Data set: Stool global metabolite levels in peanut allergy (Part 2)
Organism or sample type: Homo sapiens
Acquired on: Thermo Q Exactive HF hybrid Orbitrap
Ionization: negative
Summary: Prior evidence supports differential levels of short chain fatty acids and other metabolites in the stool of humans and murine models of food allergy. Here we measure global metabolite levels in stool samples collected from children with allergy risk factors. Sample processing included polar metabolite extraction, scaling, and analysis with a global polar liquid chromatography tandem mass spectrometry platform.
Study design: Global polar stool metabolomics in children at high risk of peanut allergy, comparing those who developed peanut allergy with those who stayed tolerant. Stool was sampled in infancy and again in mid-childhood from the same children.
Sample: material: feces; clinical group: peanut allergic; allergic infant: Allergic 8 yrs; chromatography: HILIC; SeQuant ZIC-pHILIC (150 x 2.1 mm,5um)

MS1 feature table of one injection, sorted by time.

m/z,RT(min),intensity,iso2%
189.084,8.05,5.7e4,-
305.070,8.05,4.7e4,-
287.125,8.05,4.4e4,-
92.020,8.05,4.4e4,-
257.139,8.05,4.2e4,-
172.025,8.05,4.2e4,-
379.176,8.05,4.0e4,-
139.006,8.05,4.0e4,-
94.029,8.08,2.0e5,-
131.070,8.08,1.4e5,-
125.035,8.08,1.3e5,-
256.082,8.08,1.1e5,-
285.109,8.08,9.7e4,-
162.017,8.08,9.6e4,-
203.075,8.08,8.1e4,-
348.177,8.08,6.2e4,-
171.029,8.08,5.7e4,-
133.067,8.08,5.4e4,-
114.055,8.08,4.2e4,-
138.055,8.08,4.1e4,-
112.039,8.08,4.1e4,-
117.546,8.10,2.5e5,-
166.054,8.10,2.4e5,-
263.077,8.10,1.0e5,-
222.089,8.10,1.0e5,-
135.044,8.10,6.8e4,-
185.056,8.10,6.7e4,-
286.093,8.10,6.0e4,-
115.039,8.10,5.7e4,-
285.134,8.10,5.7e4,-
223.097,8.10,5.7e4,-
205.025,8.10,5.2e4,-
397.223,8.10,4.3e4,-
276.099,8.13,2.5e5,-
146.047,8.13,1.7e5,-
189.040,8.13,1.4e5,-
202.017,8.13,1.1e5,-
274.093,8.13,1.1e5,-
299.125,8.13,9.6e4,-
162.093,8.13,9.2e4,-
264.088,8.13,8.7e4,-
223.061,8.13,8.2e4,-
243.123,8.13,8.1e4,-
288.145,8.13,8.0e4,-
162.019,8.13,7.6e4,-
192.033,8.13,7.3e4,-
178.043,8.13,6.1e4,-
194.045,8.13,5.8e4,-
418.246,8.13,5.4e4,-
167.045,8.13,5.3e4,-
191.155,8.13,5.1e4,-
229.155,8.13,4.7e4,-
177.066,8.13,4.6e4,-
103.998,8.13,4.3e4,-
146.045,8.16,1.9e5,-
245.139,8.16,1.6e5,-
117.055,8.16,9.3e4,-
116.071,8.16,8.9e4,-
275.077,8.16,8.8e4,-
148.011,8.16,8.6e4,-
295.166,8.16,8.6e4,-
91.039,8.16,8.4e4,-
95.979,8.16,8.4e4,-
270.109,8.16,8.1e4,-
218.066,8.16,7.6e4,-
165.076,8.16,6.9e4,-
119.034,8.16,6.7e4,-
183.033,8.16,6.6e4,-
250.072,8.16,6.0e4,-
132.407,8.16,5.4e4,-
349.132,8.16,4.8e4,-
399.238,8.16,4.4e4,-
166.957,8.16,3.9e4,-
148.075,8.18,1.5e5,-
211.072,8.18,1.4e5,-
323.098,8.18,1.0e5,-
176.056,8.18,9.1e4,-
131.084,8.18,9.0e4,-
307.103,8.18,8.6e4,-
193.017,8.18,8.2e4,-
122.065,8.18,7.7e4,-
253.071,8.18,6.7e4,-
174.040,8.18,6.7e4,-
255.098,8.18,6.2e4,-
197.045,8.18,5.7e4,-
356.146,8.18,5.6e4,-
201.076,8.18,5.3e4,-
273.062,8.18,5.2e4,-
88.039,8.18,4.8e4,-
303.108,8.18,4.3e4,-
278.124,8.18,4.1e4,-
111.019,8.21,1.4e5,-
138.019,8.21,1.3e5,-
219.050,8.21,1.1e5,-
241.083,8.21,9.5e4,-
145.050,8.21,7.9e4,-
189.076,8.21,7.3e4,-
181.050,8.21,7.1e4,-
171.102,8.21,5.8e4,-
149.042,8.21,5.2e4,-
